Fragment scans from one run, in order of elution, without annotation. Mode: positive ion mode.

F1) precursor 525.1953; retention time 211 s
435.230 (16), 395.996 (16), 388.978 (16), 369.153 (15), 368.182 (15), 366.862 (15), 332.940 (15), 325.387 (17), 322.104 (18), 289.121 (23), 279.122 (26), 192.067 (16), 159.091 (100), 158.892 (15), 144.063 (37), 139.004 (17), 132.080 (17), 88.038 (15)

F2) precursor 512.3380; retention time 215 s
453.240 (13), 420.722 (12), 324.888 (12), 318.382 (13), 286.160 (12), 285.197 (16), 285.172 (18), 284.196 (50), 239.178 (19), 229.155 (26), 227.170 (16), 226.078 (14), 199.183 (16), 172.116 (17), 171.114 (100), 155.127 (12), 143.119 (29), 116.071 (34)

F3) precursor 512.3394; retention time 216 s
493.323 (15), 422.733 (15), 362.011 (15), 285.193 (22), 284.196 (73), 265.100 (14), 239.177 (21), 229.156 (25), 213.161 (16), 199.179 (19), 173.125 (14), 172.117 (40), 171.182 (15), 171.111 (100), 144.122 (21), 143.121 (24), 117.074 (24), 116.072 (31)

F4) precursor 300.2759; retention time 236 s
273.912 (19), 264.236 (32), 263.733 (29), 238.062 (18), 235.164 (19), 214.923 (19), 212.924 (17), 202.986 (17), 202.061 (21), 171.128 (19), 168.088 (21), 165.126 (18), 159.050 (17), 156.048 (17), 142.078 (21), 140.932 (21), 140.145 (100), 101.949 (19)

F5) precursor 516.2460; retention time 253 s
417.321 (82), 397.856 (64), 390.833 (68), 353.834 (70), 346.186 (75), 328.154 (69), 327.109 (70), 316.170 (82), 271.097 (70), 270.975 (62), 261.121 (80), 239.138 (100), 221.121 (96), 202.065 (83), 196.107 (70), 179.151 (87), 177.126 (73), 169.018 (62)

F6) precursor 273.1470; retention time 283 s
264.146 (32), 244.135 (100), 243.736 (29), 235.128 (45), 231.144 (47), 231.067 (28), 223.108 (27), 222.140 (48), 215.121 (30), 210.097 (30), 193.100 (31), 190.084 (28), 188.092 (30), 157.101 (27), 154.991 (34), 113.985 (40), 105.075 (31), 93.070 (27)

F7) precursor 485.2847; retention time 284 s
483.353 (41), 483.249 (43), 446.760 (43), 430.292 (88), 429.866 (41), 413.291 (46), 412.285 (100), 401.045 (38), 393.126 (49), 369.256 (46), 345.057 (43), 337.257 (38), 328.215 (50), 328.139 (43), 223.095 (73), 181.086 (46), 171.000 (38), 109.070 (44)

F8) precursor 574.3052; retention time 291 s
513.297 (16), 493.115 (17), 456.338 (16), 455.828 (21), 427.213 (16), 405.870 (16), 403.040 (17), 390.211 (17), 386.834 (20), 356.894 (17), 313.803 (23), 236.146 (17), 221.194 (16), 185.077 (16), 184.074 (100), 183.065 (16), 181.097 (17), 104.105 (28)

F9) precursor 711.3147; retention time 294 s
711.318 (100), 708.369 (15), 609.820 (17), 568.776 (15), 549.273 (17), 547.703 (16), 493.813 (18), 457.176 (14), 419.914 (15), 418.960 (15), 417.097 (17), 351.143 (19), 330.089 (20), 275.178 (18), 234.123 (15), 213.092 (17), 197.083 (15), 104.106 (14)

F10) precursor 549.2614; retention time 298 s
549.265 (100), 487.163 (11), 485.219 (11), 452.178 (10), 447.897 (10), 445.500 (11), 439.221 (11), 429.879 (11), 395.482 (11), 391.195 (10), 358.126 (10), 295.122 (10), 259.099 (11), 250.128 (11), 233.082 (10), 221.124 (11), 184.072 (20), 115.961 (10)

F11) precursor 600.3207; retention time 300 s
537.149 (12), 419.270 (11), 399.230 (10), 352.203 (11), 347.057 (13), 343.060 (11), 340.180 (11), 311.186 (12), 294.140 (12), 279.190 (11), 235.175 (12), 202.068 (11), 194.061 (10), 185.074 (19), 184.074 (100), 179.107 (11), 155.111 (11), 104.106 (18)

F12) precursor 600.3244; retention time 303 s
600.320 (10), 515.256 (9), 457.147 (8), 427.954 (9), 417.259 (8), 377.219 (9), 360.124 (9), 346.212 (8), 275.218 (8), 258.109 (8), 229.104 (8), 223.096 (7), 199.151 (8), 196.037 (7), 184.072 (100), 139.076 (7), 104.107 (35), 98.980 (11)

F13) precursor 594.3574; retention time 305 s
594.364 (100), 592.344 (11), 576.350 (12), 481.260 (8), 419.494 (10), 417.910 (8), 416.221 (12), 403.832 (8), 371.884 (8), 310.169 (8), 294.696 (9), 291.083 (9), 255.148 (8), 242.064 (10), 241.049 (8), 240.108 (9), 132.102 (13), 104.106 (22)

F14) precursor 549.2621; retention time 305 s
549.269 (100), 547.256 (75), 451.547 (33), 438.287 (31), 397.165 (31), 322.665 (30), 318.990 (33), 279.106 (35), 275.122 (32), 257.186 (31), 251.128 (33), 205.107 (31), 184.074 (55), 175.150 (34), 158.968 (35), 127.113 (28), 123.077 (28), 115.964 (32)

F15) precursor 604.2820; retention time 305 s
499.264 (19), 419.286 (21), 401.261 (24), 327.226 (20), 310.228 (23), 263.173 (16), 233.028 (16), 229.162 (18), 229.135 (17), 221.132 (16), 195.141 (16), 191.142 (18), 184.074 (100), 179.110 (18), 177.065 (19), 173.138 (16), 161.128 (19), 104.106 (17)

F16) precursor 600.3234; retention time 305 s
488.301 (10), 395.212 (10), 382.109 (10), 378.147 (12), 327.225 (18), 285.221 (10), 277.043 (10), 248.164 (13), 235.099 (14), 213.127 (11), 211.156 (12), 184.073 (100), 179.067 (10), 175.134 (12), 173.141 (10), 155.109 (11), 119.105 (11), 107.965 (12)

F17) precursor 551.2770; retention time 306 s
551.280 (100), 549.265 (96), 548.255 (15), 548.197 (10), 491.967 (10), 484.886 (10), 441.455 (10), 441.171 (11), 423.208 (10), 397.249 (9), 387.222 (10), 367.209 (9), 327.055 (10), 292.126 (9), 279.121 (9), 259.092 (9), 251.089 (9), 182.156 (11)

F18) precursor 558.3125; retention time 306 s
456.853 (19), 426.025 (20), 421.237 (19), 405.498 (21), 366.714 (19), 313.176 (19), 297.237 (18), 275.129 (21), 272.172 (22), 239.122 (20), 235.129 (19), 197.118 (20), 186.075 (19), 185.077 (18), 184.075 (100), 171.102 (20), 147.115 (22), 125.079 (25)

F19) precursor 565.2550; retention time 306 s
563.322 (13), 481.198 (14), 479.223 (14), 451.992 (14), 441.162 (16), 440.162 (29), 439.157 (100), 427.139 (13), 409.151 (15), 384.923 (16), 379.057 (14), 365.028 (13), 362.155 (18), 351.352 (15), 307.158 (14), 254.138 (14), 203.077 (16), 135.076 (15)

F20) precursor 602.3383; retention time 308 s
584.167 (9), 582.334 (11), 501.244 (11), 475.414 (10), 468.837 (10), 461.138 (10), 421.854 (10), 418.252 (10), 313.240 (11), 287.189 (9), 283.228 (10), 283.121 (12), 185.080 (14), 184.075 (100), 173.015 (9), 171.117 (9), 137.103 (13), 104.103 (10)

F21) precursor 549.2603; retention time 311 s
549.263 (100), 547.240 (24), 534.342 (52), 451.501 (19), 422.217 (19), 369.203 (17), 362.155 (21), 361.231 (18), 343.035 (19), 237.141 (18), 235.135 (20), 231.136 (18), 184.073 (94), 178.113 (21), 173.136 (17), 107.971 (25), 104.106 (29), 95.058 (19)

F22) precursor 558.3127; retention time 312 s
545.181 (6), 541.289 (7), 540.306 (16), 538.380 (6), 510.218 (6), 401.464 (6), 282.128 (6), 258.119 (7), 237.107 (6), 227.148 (6), 185.079 (6), 184.073 (100), 178.080 (6), 166.068 (6), 146.105 (7), 124.998 (9), 123.044 (6), 104.109 (25)

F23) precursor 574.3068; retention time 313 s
572.336 (8), 513.220 (7), 469.220 (8), 454.177 (8), 449.205 (15), 427.817 (9), 392.901 (8), 372.199 (9), 344.148 (8), 232.081 (7), 186.074 (8), 185.077 (16), 184.074 (100), 165.128 (8), 158.960 (7), 125.004 (8), 104.104 (8), 98.986 (8)

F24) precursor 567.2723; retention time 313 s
567.276 (36), 565.347 (14), 549.264 (22), 522.312 (17), 443.178 (15), 442.173 (35), 441.175 (100), 385.133 (19), 360.132 (16), 331.097 (18), 306.043 (18), 293.164 (25), 267.094 (15), 247.096 (17), 243.087 (15), 220.981 (15), 211.092 (15), 203.051 (21)

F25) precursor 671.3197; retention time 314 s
671.320 (100), 669.309 (11), 627.641 (5), 582.273 (5), 509.270 (6), 486.271 (5), 455.544 (4), 449.899 (6), 424.260 (5), 382.163 (5), 279.194 (5), 237.163 (6), 237.022 (5), 226.171 (5), 207.066 (6), 201.867 (6), 159.118 (4), 125.099 (6)

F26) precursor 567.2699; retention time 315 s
567.273 (15), 552.370 (11), 443.249 (59), 442.242 (100), 442.189 (16), 441.174 (40), 387.132 (10), 358.124 (30), 306.159 (14), 282.188 (12), 275.068 (15), 259.133 (11), 195.102 (11), 170.033 (12), 132.104 (14), 127.039 (12), 104.105 (25), 97.071 (11)

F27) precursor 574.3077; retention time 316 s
515.254 (7), 490.864 (9), 448.208 (22), 379.161 (7), 377.095 (7), 312.127 (12), 283.118 (8), 276.042 (7), 250.187 (7), 222.953 (7), 211.107 (7), 198.085 (7), 186.083 (7), 185.076 (14), 184.074 (100), 139.079 (7), 119.094 (9), 104.108 (17)

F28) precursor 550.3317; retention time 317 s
550.339 (100), 534.336 (28), 465.211 (12), 446.260 (12), 426.789 (14), 422.266 (12), 411.232 (14), 369.206 (15), 357.218 (13), 350.956 (12), 312.112 (12), 289.140 (13), 280.125 (14), 184.071 (58), 181.085 (12), 132.099 (27), 119.956 (12), 104.106 (85)

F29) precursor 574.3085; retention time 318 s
560.369 (15), 448.223 (35), 446.192 (14), 430.209 (13), 414.897 (13), 395.248 (14), 369.210 (15), 367.184 (25), 360.882 (15), 280.165 (13), 269.127 (24), 231.133 (15), 226.087 (27), 205.126 (13), 184.076 (100), 139.114 (13), 107.969 (13), 104.106 (34)

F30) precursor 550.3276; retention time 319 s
550.330 (100), 444.353 (17), 442.480 (18), 419.237 (16), 414.155 (17), 368.454 (21), 338.124 (17), 289.096 (19), 197.137 (18), 184.073 (54), 165.052 (17), 155.067 (19), 149.096 (17), 134.953 (16), 123.038 (16), 111.085 (17), 104.107 (47), 95.009 (20)

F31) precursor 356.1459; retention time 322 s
356.146 (68), 331.161 (22), 313.147 (26), 311.064 (25), 293.056 (38), 276.124 (30), 275.121 (82), 237.061 (20), 229.101 (21), 228.059 (43), 203.024 (24), 194.093 (34), 182.034 (31), 170.997 (22), 158.997 (56), 156.036 (100), 147.029 (22), 131.003 (33)

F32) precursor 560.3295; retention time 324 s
501.199 (12), 457.261 (13), 430.860 (16), 421.244 (13), 404.496 (15), 396.225 (13), 362.139 (16), 304.266 (14), 304.128 (17), 288.934 (13), 277.139 (15), 248.980 (13), 209.136 (14), 198.082 (12), 184.074 (100), 152.046 (13), 144.079 (22), 98.984 (16)

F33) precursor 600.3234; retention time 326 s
545.242 (8), 541.279 (14), 494.084 (7), 474.227 (10), 458.182 (7), 384.072 (6), 357.177 (6), 356.147 (7), 351.196 (7), 339.113 (6), 311.077 (8), 253.076 (7), 235.102 (7), 207.978 (7), 185.080 (11), 184.075 (100), 184.020 (8), 125.000 (16)

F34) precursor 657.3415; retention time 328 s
334.245 (45), 333.244 (100), 332.222 (35), 331.222 (29), 235.144 (47), 201.076 (36), 175.146 (27), 173.141 (40), 159.117 (31), 147.117 (28), 145.102 (42), 145.048 (70), 135.117 (37), 135.080 (28), 127.037 (49), 119.083 (36), 97.027 (38), 85.030 (26)

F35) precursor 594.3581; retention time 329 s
594.358 (4), 576.353 (3), 561.349 (3), 548.320 (4), 470.261 (5), 469.260 (28), 468.333 (4), 468.259 (100), 456.262 (5), 406.302 (7), 396.241 (3), 346.188 (4), 185.036 (3), 178.106 (5), 173.109 (2), 132.104 (11), 105.111 (3), 104.107 (8)

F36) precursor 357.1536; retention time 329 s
315.164 (35), 311.067 (21), 293.050 (41), 276.127 (59), 275.126 (22), 275.055 (23), 237.060 (41), 232.017 (21), 228.058 (31), 219.013 (22), 200.045 (20), 170.995 (27), 161.128 (31), 156.037 (100), 153.037 (22), 149.062 (21), 147.035 (34), 130.995 (30)

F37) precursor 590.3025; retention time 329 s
468.259 (52), 418.298 (9), 407.313 (7), 406.302 (30), 405.299 (100), 387.292 (10), 349.271 (15), 331.265 (11), 289.217 (20), 260.045 (8), 234.144 (7), 213.150 (8), 185.077 (13), 184.073 (23), 175.148 (11), 173.022 (10), 132.101 (9), 104.105 (15)

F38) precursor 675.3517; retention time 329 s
673.337 (100), 352.258 (25), 351.253 (50), 349.239 (26), 333.236 (26), 277.216 (23), 259.204 (38), 241.196 (24), 231.198 (23), 215.183 (23), 173.131 (33), 163.150 (20), 163.060 (29), 159.115 (48), 145.047 (27), 133.062 (30), 131.087 (26), 109.103 (34)

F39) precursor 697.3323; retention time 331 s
697.340 (100), 695.327 (22), 695.317 (27), 628.355 (14), 546.771 (18), 535.275 (14), 476.243 (17), 405.213 (16), 373.209 (17), 347.101 (17), 309.090 (16), 277.235 (16), 253.101 (14), 208.027 (17), 205.132 (14), 196.073 (16), 179.051 (24), 123.038 (15)

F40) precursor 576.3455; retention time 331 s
576.352 (100), 561.347 (6), 560.363 (8), 446.823 (5), 369.057 (5), 367.175 (5), 335.185 (5), 333.253 (5), 285.107 (5), 187.069 (5), 184.074 (13), 176.092 (5), 133.104 (5), 132.101 (27), 105.114 (6), 104.130 (5), 104.107 (41), 101.060 (5)

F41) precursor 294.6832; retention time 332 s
276.904 (11), 249.860 (12), 248.005 (9), 231.064 (9), 203.153 (10), 191.144 (9), 190.037 (10), 186.142 (13), 184.074 (100), 179.144 (30), 167.075 (9), 166.061 (10), 139.112 (11), 126.002 (10), 124.998 (11), 117.959 (15), 109.065 (9), 98.982 (11)

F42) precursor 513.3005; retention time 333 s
408.971 (21), 259.203 (30), 241.192 (39), 232.212 (19), 212.111 (19), 199.151 (18), 189.138 (22), 186.148 (20), 184.073 (100), 173.137 (24), 171.119 (28), 161.131 (31), 159.116 (25), 135.120 (24), 133.101 (21), 131.081 (31), 123.044 (18), 121.104 (35)

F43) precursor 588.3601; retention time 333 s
529.291 (13), 504.283 (19), 503.275 (42), 486.267 (17), 485.266 (20), 419.295 (15), 418.291 (17), 406.313 (24), 406.179 (13), 405.302 (55), 387.298 (12), 341.275 (11), 332.259 (33), 331.263 (62), 289.213 (12), 184.075 (100), 173.024 (23), 106.049 (15)

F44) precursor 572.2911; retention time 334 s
388.297 (40), 387.290 (100), 377.919 (21), 349.162 (25), 313.255 (38), 229.195 (23), 215.181 (18), 211.144 (18), 193.159 (18), 183.121 (21), 175.143 (29), 169.114 (19), 163.155 (19), 145.108 (18), 133.082 (19), 131.086 (38), 107.084 (33), 104.105 (30)

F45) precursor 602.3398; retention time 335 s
569.346 (9), 535.241 (11), 479.222 (10), 477.239 (18), 476.238 (35), 458.214 (10), 395.209 (17), 370.125 (9), 348.207 (9), 341.161 (10), 319.050 (9), 316.265 (9), 312.117 (14), 259.124 (10), 185.076 (12), 184.075 (100), 161.138 (10), 104.104 (21)

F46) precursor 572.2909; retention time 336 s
463.136 (11), 387.287 (100), 381.179 (11), 297.250 (15), 295.250 (16), 268.198 (11), 262.089 (11), 229.195 (11), 215.177 (12), 181.127 (11), 161.135 (12), 155.008 (11), 130.076 (12), 129.068 (16), 121.101 (13), 119.084 (12), 109.101 (12), 94.071 (12)

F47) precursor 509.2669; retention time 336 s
492.792 (35), 470.204 (24), 439.442 (40), 439.196 (27), 395.252 (36), 388.178 (26), 326.932 (36), 321.957 (26), 309.878 (25), 281.129 (31), 263.160 (29), 191.065 (24), 185.047 (26), 184.076 (27), 132.103 (28), 117.068 (29), 105.112 (25), 104.107 (100)

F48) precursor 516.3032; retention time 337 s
516.309 (19), 498.304 (9), 463.029 (9), 431.336 (8), 419.209 (8), 397.681 (8), 355.141 (7), 335.170 (8), 296.678 (9), 197.025 (8), 187.086 (8), 184.073 (100), 179.113 (7), 130.999 (8), 125.082 (8), 125.000 (14), 119.084 (13), 104.107 (27)

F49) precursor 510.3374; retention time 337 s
510.345 (100), 470.796 (11), 430.267 (11), 420.816 (11), 396.947 (11), 328.659 (10), 313.169 (11), 297.127 (10), 291.168 (11), 281.093 (10), 266.165 (12), 206.091 (11), 197.925 (11), 149.050 (10), 133.103 (13), 132.101 (48), 119.090 (12), 104.106 (81)

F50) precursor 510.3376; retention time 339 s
507.220 (83), 446.306 (100), 365.115 (75), 355.299 (78), 355.216 (74), 347.205 (79), 317.754 (71), 311.130 (91), 306.165 (88), 298.170 (86), 251.127 (86), 245.158 (74), 242.024 (83), 224.149 (82), 175.116 (76), 163.076 (78), 153.131 (91), 136.086 (70)

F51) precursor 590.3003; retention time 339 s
403.282 (46), 387.290 (37), 329.254 (22), 321.251 (19), 313.253 (28), 217.161 (21), 215.177 (21), 201.164 (26), 191.145 (38), 189.128 (19), 187.151 (18), 184.074 (100), 175.149 (28), 173.019 (28), 145.101 (22), 131.086 (20), 129.070 (20), 107.083 (20)

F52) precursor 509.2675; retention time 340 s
509.271 (100), 507.183 (9), 453.266 (9), 437.196 (11), 414.066 (9), 405.285 (9), 347.227 (9), 310.169 (12), 300.250 (10), 279.160 (9), 271.126 (10), 255.052 (10), 220.192 (9), 220.106 (10), 219.018 (10), 217.038 (9), 111.082 (9), 104.108 (10)

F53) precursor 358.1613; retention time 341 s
358.160 (45), 317.177 (21), 311.068 (47), 293.051 (25), 277.137 (100), 237.064 (32), 231.028 (19), 228.062 (76), 205.124 (21), 189.037 (19), 176.034 (27), 163.150 (23), 158.999 (29), 156.037 (92), 155.035 (18), 147.032 (45), 111.018 (17), 98.977 (18)

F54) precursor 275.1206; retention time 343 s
233.031 (25), 205.042 (21), 170.954 (22), 158.999 (35), 156.037 (62), 149.014 (32), 147.030 (33), 133.098 (18), 132.001 (21), 131.003 (100), 128.060 (19), 119.086 (49), 119.015 (18), 117.071 (19), 111.021 (35), 109.024 (21), 107.086 (20), 98.976 (21)

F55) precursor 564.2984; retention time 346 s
564.306 (16), 507.242 (10), 506.245 (13), 505.231 (71), 417.284 (7), 382.243 (12), 381.238 (42), 360.256 (7), 359.258 (50), 312.145 (7), 206.051 (8), 184.077 (9), 173.125 (7), 164.994 (10), 147.115 (9), 146.982 (100), 129.054 (7), 104.107 (9)

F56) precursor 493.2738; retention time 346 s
477.316 (18), 384.142 (14), 379.177 (21), 352.069 (14), 294.235 (13), 225.131 (14), 197.134 (17), 185.076 (21), 184.074 (100), 171.122 (19), 163.149 (25), 161.134 (27), 145.101 (17), 145.051 (14), 131.084 (15), 127.039 (42), 119.087 (16), 101.029 (13)

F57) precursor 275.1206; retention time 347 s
227.020 (10), 219.017 (13), 217.037 (12), 191.023 (24), 185.023 (11), 177.009 (10), 175.029 (12), 167.023 (11), 166.082 (14), 156.037 (34), 149.012 (45), 147.032 (23), 131.001 (100), 124.991 (10), 119.087 (26), 112.992 (27), 111.047 (11), 98.976 (25)

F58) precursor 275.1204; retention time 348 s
217.036 (14), 203.024 (22), 191.022 (23), 189.011 (15), 177.008 (15), 161.132 (15), 158.996 (22), 156.037 (71), 149.012 (42), 147.031 (56), 138.025 (15), 131.087 (15), 131.002 (100), 119.086 (18), 119.018 (16), 118.026 (18), 111.020 (13), 97.027 (16)

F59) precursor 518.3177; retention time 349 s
458.245 (8), 421.874 (7), 397.157 (8), 388.170 (9), 335.258 (9), 287.087 (10), 278.078 (8), 276.128 (8), 263.122 (9), 241.124 (10), 185.075 (10), 184.074 (100), 163.069 (7), 146.982 (15), 131.002 (9), 101.126 (7), 98.984 (7), 86.098 (8)

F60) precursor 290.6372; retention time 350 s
240.101 (22), 236.982 (17), 192.957 (45), 184.075 (100), 183.036 (13), 180.956 (20), 175.071 (12), 163.112 (12), 162.951 (33), 159.055 (12), 158.035 (20), 143.093 (13), 131.089 (20), 124.999 (30), 119.084 (20), 112.987 (17), 105.001 (18), 104.109 (60)

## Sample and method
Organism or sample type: Acropora yongei
MS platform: maXis
Study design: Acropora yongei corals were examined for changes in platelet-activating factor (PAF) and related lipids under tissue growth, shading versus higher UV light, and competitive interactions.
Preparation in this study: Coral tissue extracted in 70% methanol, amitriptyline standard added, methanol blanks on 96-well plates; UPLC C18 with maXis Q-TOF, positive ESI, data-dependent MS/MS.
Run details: method: C18 UPLC, positive ESI, maXis Q-TOF; material: coral tissue extract; extract: 70% methanol
Data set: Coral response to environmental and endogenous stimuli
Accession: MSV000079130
